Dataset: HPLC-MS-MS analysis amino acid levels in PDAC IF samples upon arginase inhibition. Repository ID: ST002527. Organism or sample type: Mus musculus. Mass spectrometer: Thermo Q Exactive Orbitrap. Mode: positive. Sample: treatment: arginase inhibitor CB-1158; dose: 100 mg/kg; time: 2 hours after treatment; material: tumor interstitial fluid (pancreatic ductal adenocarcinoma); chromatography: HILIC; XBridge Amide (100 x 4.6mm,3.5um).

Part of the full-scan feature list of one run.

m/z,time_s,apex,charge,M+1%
360.0603,252,5.6e4,-,-
181.0622,252,5.6e4,-,-
340.2322,252,5.2e4,-,-
449.2138,252,5.2e4,-,-
170.1286,252,4.9e4,-,-
315.1337,252,4.8e4,-,-
255.1202,252,4.8e4,-,-
328.3206,252,4.3e4,-,-
341.1484,252,4.3e4,-,-
94.0620,252,3.9e4,-,-
60.0810,252,3.8e4,-,-
419.2193,252,3.7e4,-,-
113.0960,252,3.7e4,-,-
377.1931,252,3.5e4,-,-
181.0199,252,3.4e4,-,-
165.1134,252,3.3e4,-,-
270.3153,253,7.8e5,1,17
312.3619,253,4.9e5,1,22
91.0534,253,1.9e5,-,-
299.1388,253,1.6e5,-,-
334.3099,253,1.3e5,-,-
301.1175,253,1.2e5,-,-
330.2637,253,1.1e5,-,-
468.1908,253,1.0e5,-,-
114.8925,253,6.9e4,-,-
451.1638,253,6.6e4,-,-
140.1076,253,6.1e4,-,-
375.1921,253,4.4e4,-,-
394.2582,253,4.2e4,-,-
431.1773,255,5.6e5,-,-
60.0446,255,5.6e5,-,-
429.2918,255,4.4e5,2,36
451.3051,255,3.2e5,2,44
407.2791,255,2.6e5,2,36
473.3181,255,2.3e5,2,41
88.0756,255,2.0e5,-,-
237.1695,255,1.6e5,-,-
84.0573,255,1.0e5,-,-
137.0708,255,9.3e4,-,-
297.2418,255,7.7e4,-,-
